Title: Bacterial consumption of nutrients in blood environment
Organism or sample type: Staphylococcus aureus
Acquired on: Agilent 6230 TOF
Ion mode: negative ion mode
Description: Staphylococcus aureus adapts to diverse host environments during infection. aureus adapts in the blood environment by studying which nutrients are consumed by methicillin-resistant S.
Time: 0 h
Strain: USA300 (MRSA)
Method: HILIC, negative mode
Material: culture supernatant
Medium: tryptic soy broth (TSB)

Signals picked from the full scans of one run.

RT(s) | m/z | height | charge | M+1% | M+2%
67 | 436.158 | 1.2e4 | - | - | -
67 | 182.034 | 1.2e4 | - | - | -
67 | 425.112 | 1.1e4 | - | - | -
67 | 1056.925 | 1.0e4 | - | - | -
67 | 440.139 | 9.7e3 | - | - | -
68 | 181.048 | 5.7e4 | - | - | -
68 | 220.028 | 4.8e4 | - | - | -
68 | 428.198 | 3.7e4 | - | - | -
68 | 464.162 | 3.4e4 | - | - | -
68 | 210.992 | 2.8e4 | - | - | -
68 | 291.998 | 2.7e4 | - | - | -
68 | 505.152 | 2.6e4 | - | - | -
68 | 466.163 | 2.1e4 | - | - | -
68 | 365.204 | 1.9e4 | - | - | -
68 | 404.139 | 1.6e4 | - | - | -
68 | 552.195 | 1.5e4 | - | - | -
68 | 444.183 | 1.5e4 | - | - | -
68 | 291.056 | 1.2e4 | - | - | -
68 | 543.198 | 8.9e3 | - | - | -
69 | 217.029 | 5.7e4 | - | - | -
69 | 180.980 | 3.8e4 | - | - | -
69 | 348.098 | 3.5e4 | - | - | -
69 | 169.041 | 3.3e4 | - | - | -
69 | 246.058 | 3.3e4 | - | - | -
69 | 232.115 | 3.0e4 | - | - | -
69 | 397.048 | 2.9e4 | - | - | -
69 | 182.996 | 2.9e4 | - | - | -
69 | 213.010 | 2.3e4 | - | - | -
69 | 301.112 | 2.0e4 | - | - | -
69 | 582.193 | 1.9e4 | - | - | -
69 | 435.168 | 1.5e4 | - | - | -
69 | 546.203 | 1.4e4 | - | - | -
69 | 457.162 | 1.2e4 | - | - | -
69 | 508.176 | 1.2e4 | - | - | -
69 | 433.143 | 1.2e4 | - | - | -
69 | 247.052 | 1.1e4 | - | - | -
69 | 502.200 | 1.0e4 | - | - | -
70 | 419.132 | 5.7e4 | - | - | -
70 | 1024.006 | 4.5e4 | - | - | -
70 | 481.149 | 4.3e4 | - | - | -
70 | 142.992 | 4.2e4 | - | - | -
70 | 431.086 | 3.0e4 | - | - | -
70 | 101.023 | 2.6e4 | - | - | -
70 | 359.138 | 2.6e4 | - | - | -
70 | 538.168 | 2.0e4 | - | - | -
70 | 197.014 | 2.0e4 | - | - | -
70 | 453.119 | 1.9e4 | - | - | -
70 | 361.126 | 1.8e4 | - | - | -
70 | 532.203 | 1.7e4 | - | - | -
70 | 391.131 | 1.5e4 | - | - | -
71 | 529.130 | 4.3e4 | - | - | -
71 | 251.040 | 3.7e4 | - | - | -
71 | 617.231 | 3.4e4 | 1 | 41 | 38
71 | 240.078 | 3.3e4 | - | - | -
71 | 206.078 | 1.3e4 | - | - | -
72 | 265.055 | 4.5e4 | - | - | -
72 | 158.080 | 4.0e4 | - | - | -
72 | 172.096 | 2.7e4 | - | - | -
73 | 345.963 | 3.2e4 | 1 | 25 | -
73 | 619.038 | 2.3e4 | - | - | -
73 | 57.035 | 1.2e4 | - | - | -
74 | 630.141 | 5.3e4 | 1 | 27 | -
74 | 855.256 | 2.9e4 | - | - | -
74 | 130.998 | 1.9e4 | - | - | -
75 | 833.270 | 5.6e4 | 1 | 42 | -
75 | 1010.026 | 3.3e4 | 1 | 26 | -
76 | 672.237 | 3.8e4 | 1 | 39 | -
76 | 1107.047 | 2.8e4 | - | - | -
76 | 768.340 | 2.0e4 | 1 | 41 | -
76 | 142.049 | 1.9e4 | - | - | -
76 | 222.016 | 1.8e4 | - | - | -
76 | 72.993 | 1.6e4 | - | - | -
76 | 339.036 | 1.5e4 | - | - | -
76 | 173.092 | 1.4e4 | - | - | -
76 | 409.128 | 1.2e4 | - | - | -
76 | 211.065 | 1.2e4 | - | - | -
76 | 860.312 | 1.1e4 | 1 | 55 | -
76 | 664.261 | 9.1e3 | - | - | -
76 | 544.182 | 9.0e3 | - | - | -
76 | 1054.014 | 8.4e3 | - | - | -
77 | 213.014 | 5.5e4 | - | - | -
77 | 197.806 | 5.1e4 | - | - | -
77 | 185.043 | 5.0e4 | - | - | -
77 | 195.809 | 4.1e4 | - | - | -
77 | 375.140 | 4.0e4 | - | - | -
77 | 169.022 | 3.8e4 | - | - | -
77 | 434.141 | 3.2e4 | - | - | -
77 | 331.146 | 2.7e4 | - | - | -
77 | 118.998 | 2.6e4 | - | - | -
77 | 138.860 | 2.4e4 | - | - | -
77 | 232.048 | 2.0e4 | - | - | -
77 | 202.035 | 2.0e4 | - | - | -
77 | 71.013 | 2.0e4 | - | - | -
77 | 195.048 | 1.9e4 | - | - | -
77 | 152.989 | 1.8e4 | - | - | -
77 | 369.045 | 1.7e4 | - | - | -
77 | 149.996 | 1.6e4 | - | - | -
77 | 215.013 | 1.6e4 | - | - | -
77 | 1053.870 | 1.3e4 | - | - | -
77 | 75.008 | 1.3e4 | - | - | -
77 | 219.010 | 1.3e4 | - | - | -
77 | 237.076 | 1.3e4 | - | - | -
77 | 183.037 | 1.2e4 | - | - | -
77 | 288.046 | 1.1e4 | - | - | -
77 | 479.160 | 1.1e4 | - | - | -
77 | 287.091 | 1.1e4 | - | - | -
77 | 144.061 | 1.0e4 | - | - | -
77 | 678.277 | 9.3e3 | - | - | -
77 | 290.054 | 8.9e3 | - | - | -
77 | 882.289 | 7.4e3 | - | - | -
77 | 151.006 | 7.3e3 | - | - | -
77 | 235.039 | 6.7e3 | - | - | -
77 | 446.166 | 6.7e3 | - | - | -
77 | 122.976 | 6.6e3 | - | - | -
78 | 130.048 | 3.0e4 | - | - | -
78 | 691.232 | 2.0e4 | 1 | 37 | -
78 | 253.090 | 1.8e4 | - | - | -
78 | 363.106 | 1.8e4 | - | - | -
78 | 548.175 | 1.6e4 | - | - | -
78 | 149.008 | 1.4e4 | - | - | -
78 | 196.037 | 1.4e4 | - | - | -
78 | 657.189 | 1.3e4 | - | - | -
78 | 116.034 | 1.1e4 | - | - | -
78 | 234.988 | 1.1e4 | - | - | -
78 | 562.192 | 1.1e4 | 1 | 56 | -
78 | 916.341 | 9.2e3 | 1 | 69 | -
78 | 773.284 | 8.7e3 | - | - | -
78 | 959.981 | 7.5e3 | - | - | -
78 | 813.261 | 7.2e3 | - | - | -
79 | 231.038 | 3.5e4 | - | - | -
79 | 239.075 | 2.3e4 | - | - | -
79 | 619.210 | 2.2e4 | 1 | 38 | -
79 | 635.208 | 1.9e4 | 1 | 46 | -
79 | 220.076 | 1.5e4 | - | - | -
79 | 617.112 | 1.1e4 | - | - | -
79 | 734.282 | 8.5e3 | - | - | -
79 | 297.148 | 8.3e3 | - | - | -
79 | 1038.001 | 7.2e3 | - | - | -
79 | 787.298 | 6.4e3 | - | - | -
80 | 189.950 | 1.9e4 | - | - | -
80 | 306.077 | 1.9e4 | - | - | -
80 | 401.060 | 1.5e4 | - | - | -
80 | 225.054 | 1.3e4 | - | - | -
80 | 206.062 | 1.3e4 | - | - | -
80 | 361.148 | 1.3e4 | - | - | -
80 | 116.926 | 7.7e3 | - | - | -
80 | 802.310 | 7.6e3 | - | - | -
80 | 633.240 | 7.6e3 | - | - | -
80 | 706.270 | 7.2e3 | - | - | -
80 | 544.188 | 6.8e3 | - | - | -
80 | 844.318 | 6.6e3 | - | - | -
81 | 345.096 | 1.4e4 | - | - | -
81 | 222.019 | 1.1e4 | - | - | -
81 | 651.188 | 1.0e4 | - | - | -
81 | 102.019 | 6.8e3 | - | - | -
82 | 163.024 | 4.0e4 | - | - | -
82 | 733.287 | 1.9e4 | - | - | -
82 | 715.278 | 1.8e4 | 1 | 44 | -
82 | 249.073 | 1.6e4 | - | - | -
82 | 327.083 | 1.4e4 | - | - | -
82 | 160.023 | 1.3e4 | - | - | -
82 | 212.035 | 1.3e4 | - | - | -
82 | 333.116 | 1.3e4 | - | - | -
82 | 490.170 | 9.0e3 | - | - | -
82 | 352.095 | 8.3e3 | - | - | -
83 | 774.329 | 5.4e4 | 1 | 42 | 16
83 | 297.052 | 4.3e4 | 1 | 17 | -
83 | 392.127 | 3.2e4 | - | - | -
83 | 501.195 | 3.1e4 | - | - | -
83 | 378.154 | 2.8e4 | - | - | -
83 | 475.199 | 2.3e4 | - | - | -
83 | 597.183 | 2.3e4 | - | - | -
83 | 461.184 | 1.9e4 | - | - | -
83 | 477.176 | 1.8e4 | - | - | -
83 | 390.165 | 1.4e4 | - | - | -
83 | 584.251 | 1.2e4 | - | - | -
83 | 464.160 | 1.1e4 | - | - | -
83 | 255.076 | 9.7e3 | - | - | -
83 | 374.128 | 8.8e3 | - | - | -
83 | 368.104 | 8.8e3 | - | - | -
83 | 462.165 | 8.4e3 | - | - | -
83 | 379.117 | 7.5e3 | - | - | -
83 | 616.237 | 7.3e3 | - | - | -
84 | 114.990 | 2.9e4 | - | - | -
84 | 485.185 | 1.5e4 | - | - | -
84 | 364.138 | 1.4e4 | - | - | -
84 | 341.093 | 1.3e4 | - | - | -
84 | 566.187 | 9.3e3 | - | - | -
84 | 342.047 | 9.3e3 | - | - | -
84 | 378.918 | 7.4e3 | - | - | -
85 | 590.209 | 7.8e3 | - | - | -
85 | 556.228 | 7.0e3 | - | - | -
86 | 588.198 | 3.1e4 | - | - | -
86 | 525.165 | 1.3e4 | - | - | -
86 | 571.142 | 8.4e3 | - | - | -
86 | 872.308 | 7.5e3 | - | - | -
87 | 397.132 | 1.4e4 | - | - | -
88 | 383.059 | 3.5e4 | - | - | -
88 | 339.033 | 2.6e4 | - | - | -
88 | 190.034 | 1.9e4 | - | - | -
